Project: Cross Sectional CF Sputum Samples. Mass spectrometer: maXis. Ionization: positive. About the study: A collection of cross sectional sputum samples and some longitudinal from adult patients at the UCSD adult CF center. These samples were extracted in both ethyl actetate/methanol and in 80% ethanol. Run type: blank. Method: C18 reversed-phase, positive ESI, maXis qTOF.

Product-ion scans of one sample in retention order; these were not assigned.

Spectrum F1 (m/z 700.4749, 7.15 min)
105.1365 9
117.0757 9
119.0700 9
130.0848 9
161.1043 9
167.0324 10
181.0368 15
184.0611 20
193.0399 9
224.0058 10
257.0855 10
274.1339 14
320.1394 16
321.1387 9
321.1690 9
470.3316 9
640.4514 16
700.4741 100

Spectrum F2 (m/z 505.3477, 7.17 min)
126.1447 13
176.0490 21
176.0675 18
176.0992 15
203.0526 13
206.8864 13
241.1204 18
248.0692 14
279.0884 14
286.3115 16
363.1960 14
393.2217 39
394.2220 24
409.9527 13
488.5171 21
502.3531 22
503.3282 14
505.3459 100

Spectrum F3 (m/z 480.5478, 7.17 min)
80.9282 11
89.0387 11
96.0729 11
100.0559 10
124.0677 10
124.9240 12
162.1206 10
177.0793 10
184.8777 11
195.0896 10
223.0951 19
225.2457 12
241.0988 11
254.8119 11
256.2918 10
328.1285 12
465.5221 11
480.5500 100

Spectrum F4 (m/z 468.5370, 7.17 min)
242.2767 5
466.5325 100
468.5378 12

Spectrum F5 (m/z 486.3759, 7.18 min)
161.0490 89
179.0607 81
209.0740 75
213.9108 76
219.1648 86
222.9927 89
225.0697 71
230.0026 77
242.8491 75
261.1050 85
299.1335 100
305.2502 75
312.0044 82
315.1763 81
342.9264 70
354.2950 81
371.1535 67
376.1335 68

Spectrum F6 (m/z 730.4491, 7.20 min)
175.0243 27
230.7840 24
243.1310 24
260.1516 38
279.0834 51
297.0900 51
306.1624 38
308.1711 26
324.1751 42
339.2856 36
346.1589 56
347.1570 30
366.1863 37
669.4255 26
670.4291 58
671.4349 30
728.5325 30
730.4536 100

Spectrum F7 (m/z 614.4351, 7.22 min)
151.0023 12
157.0920 15
165.0724 13
177.1027 15
184.8782 20
216.8834 13
217.1089 22
226.9430 13
243.1615 14
277.1203 14
334.1618 14
389.1122 16
390.2033 24
502.3063 47
503.3129 13
559.3643 13
611.5591 13
614.4390 100

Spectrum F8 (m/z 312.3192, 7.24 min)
80.9279 9
88.0574 52
99.0281 11
105.0140 12
136.0750 14
143.0692 12
148.0824 12
149.0420 12
181.0426 10
201.1190 9
217.1147 9
237.1086 11
242.2780 20
254.1308 9
270.2777 10
272.1504 10
280.1548 10
312.3177 100

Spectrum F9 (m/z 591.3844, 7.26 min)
136.0681 8
173.1144 9
177.1106 8
211.9666 9
226.9460 8
262.1140 9
263.0676 9
280.2946 9
309.3196 9
310.3032 8
314.8544 8
461.2494 8
477.3190 9
479.2556 38
480.2573 12
588.5637 9
588.6188 8
591.3853 100

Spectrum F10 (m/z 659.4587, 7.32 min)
223.1351 9
225.0671 8
256.1295 7
269.1382 10
292.1491 7
333.1342 10
334.1213 9
353.2052 11
417.2619 8
418.2767 8
465.3244 17
486.2751 8
547.3343 8
577.4481 12
599.4371 28
600.4434 9
601.4442 12
659.4578 100

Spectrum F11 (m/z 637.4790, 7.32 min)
223.1393 36
269.1398 42
283.1560 32
289.1847 37
311.1514 41
317.1784 65
335.1907 60
336.1912 33
353.2005 100
363.2574 75
381.2711 61
382.2724 35
408.2699 36
423.2813 68
441.2941 47
465.3317 47
477.3154 63
637.4772 47

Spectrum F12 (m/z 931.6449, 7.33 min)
108.0368 7
120.9647 6
153.0420 7
157.1096 8
259.1552 7
305.9761 7
351.2478 6
446.1416 7
474.3464 16
475.3592 13
476.2152 8
477.3138 100
477.3907 10
478.3242 29
478.8893 7
479.3279 9
811.5638 6
929.5820 10

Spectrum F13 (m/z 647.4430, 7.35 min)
89.0424 15
149.0047 24
217.7690 17
223.0876 15
228.0860 14
234.0999 14
258.2719 27
260.1262 15
413.2577 17
414.2601 16
478.3110 18
535.3203 31
584.3940 18
590.3853 19
644.4022 14
645.4095 27
645.4456 23
647.4416 100

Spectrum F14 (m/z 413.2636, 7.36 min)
105.0521 5
136.0684 5
169.0066 7
170.9939 14
175.8170 5
189.0038 54
190.0110 12
208.0318 6
276.7056 5
296.1427 5
301.1350 78
302.1365 22
303.1437 5
319.1431 7
357.1370 6
410.4265 5
411.4335 6
413.2616 100

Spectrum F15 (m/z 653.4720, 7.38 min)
149.0084 9
181.1073 6
200.1321 6
219.1246 10
228.1279 8
229.1394 7
246.1422 26
248.1303 8
256.1257 7
258.2788 7
265.1346 7
274.1370 41
275.1382 8
292.1466 100
293.1517 25
310.1582 64
311.1616 13
335.9711 7

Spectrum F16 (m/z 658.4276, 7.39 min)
228.1290 6
243.0759 4
246.1414 16
247.1223 5
256.1233 4
274.1365 13
275.1433 4
292.1466 20
293.1534 9
310.1570 14
422.2836 4
486.2734 10
487.2871 4
546.2951 12
547.3030 9
598.4057 15
599.4203 5
658.4274 100

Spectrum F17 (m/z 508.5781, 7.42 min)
141.0647 8
149.0125 7
188.0129 7
191.0894 7
213.2076 7
233.2185 7
236.2216 15
282.2689 7
285.9380 8
301.6795 8
342.1167 7
362.9609 7
371.1647 9
379.0885 7
392.2838 12
492.5467 11
506.5480 14
508.5771 100

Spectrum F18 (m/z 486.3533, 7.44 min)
107.0679 3
139.0588 3
149.0466 3
166.0884 3
167.0575 9
177.0978 3
182.0583 3
222.0941 3
226.9438 3
244.0890 5
249.0559 3
262.0959 12
305.1257 4
361.1858 12
374.2249 60
375.2288 11
376.2316 3
486.3546 100

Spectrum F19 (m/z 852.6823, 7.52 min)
117.0778 5
184.0615 100
207.0491 5
247.0990 5
252.1559 7
319.0769 5
396.9065 5
420.8764 9
466.5291 27
487.3550 7
518.8417 6
536.5778 6
645.6120 5
767.5626 5
782.5603 7
848.5361 5
850.6835 9
852.6918 10

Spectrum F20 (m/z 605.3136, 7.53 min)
147.0043 14
147.1037 19
159.0078 23
215.1313 27
216.9149 14
223.0425 49
225.0545 28
241.0529 15
271.1962 49
279.1069 100
280.1118 53
297.1209 31
335.1710 32
336.1698 22
344.0792 14
361.0923 16
493.1823 16
605.3182 39

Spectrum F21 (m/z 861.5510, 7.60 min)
133.0748 15
184.0642 19
415.1720 98
416.1743 31
471.2357 97
472.2365 53
527.2983 100
528.3035 26
563.2262 27
581.2357 33
582.2390 27
583.3666 27
619.2865 26
620.2883 14
637.3056 17
675.3516 34
676.3596 14
693.3616 13

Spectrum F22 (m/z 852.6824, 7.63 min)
99.0620 4
184.0630 100
185.0668 15
213.9109 4
319.2729 5
339.1561 4
378.1858 5
410.4641 6
433.2278 5
494.5862 4
548.3250 5
584.7877 4
790.5232 5
794.5958 4
807.9943 7
850.6714 11
852.6926 10

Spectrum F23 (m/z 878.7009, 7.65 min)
97.0832 10
170.1665 8
175.0428 7
184.0625 100
185.0669 8
216.0913 9
226.9380 13
236.9373 7
240.1120 7
538.8066 8
539.3839 11
603.5327 13
810.5925 9
816.5789 7
821.6254 7
874.6558 8
876.6934 13
878.6966 14

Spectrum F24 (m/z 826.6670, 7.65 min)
101.0428 6
184.0624 100
185.0664 13
197.0215 6
216.9144 12
228.2002 6
289.0224 6
350.1724 7
432.8772 6
492.9429 6
494.5647 7
496.9055 7
510.8814 6
552.9197 6
654.8083 6
784.3480 6
823.6457 6
826.6660 11

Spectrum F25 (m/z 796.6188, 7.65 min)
84.0158 8
86.0768 6
124.9852 6
136.9465 7
184.0629 100
216.9164 7
270.9685 7
329.3324 7
349.1018 7
379.2281 7
384.8389 6
495.4309 7
577.5369 8
590.9619 7
605.5436 30
606.5539 6
793.5498 7
796.6219 20

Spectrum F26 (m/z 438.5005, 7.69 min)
88.0564 8
132.9831 10
139.1141 10
162.9951 8
168.0285 8
169.0868 7
198.0470 8
200.0946 9
202.8600 8
223.8723 10
256.2674 7
270.3111 8
338.3694 7
371.1535 8
397.2134 10
399.7889 9
436.4830 12
438.4992 100

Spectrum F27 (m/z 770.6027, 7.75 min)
104.0932 10
131.0708 11
184.0624 100
185.0497 12
216.9172 12
248.1753 11
248.2411 10
288.2317 10
297.3033 11
415.9592 10
449.2500 10
466.7559 12
510.4944 11
583.4944 10
631.5590 14
633.5618 10
657.6796 10
770.5999 21

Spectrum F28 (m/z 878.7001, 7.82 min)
107.9499 15
184.0589 100
184.0880 11
185.0669 12
185.0855 21
186.0632 13
246.0312 11
300.9164 12
338.8331 11
498.7360 12
552.5070 12
594.5079 11
603.5203 18
632.8807 12
668.1713 12
808.5925 15
819.0156 11
842.0567 14
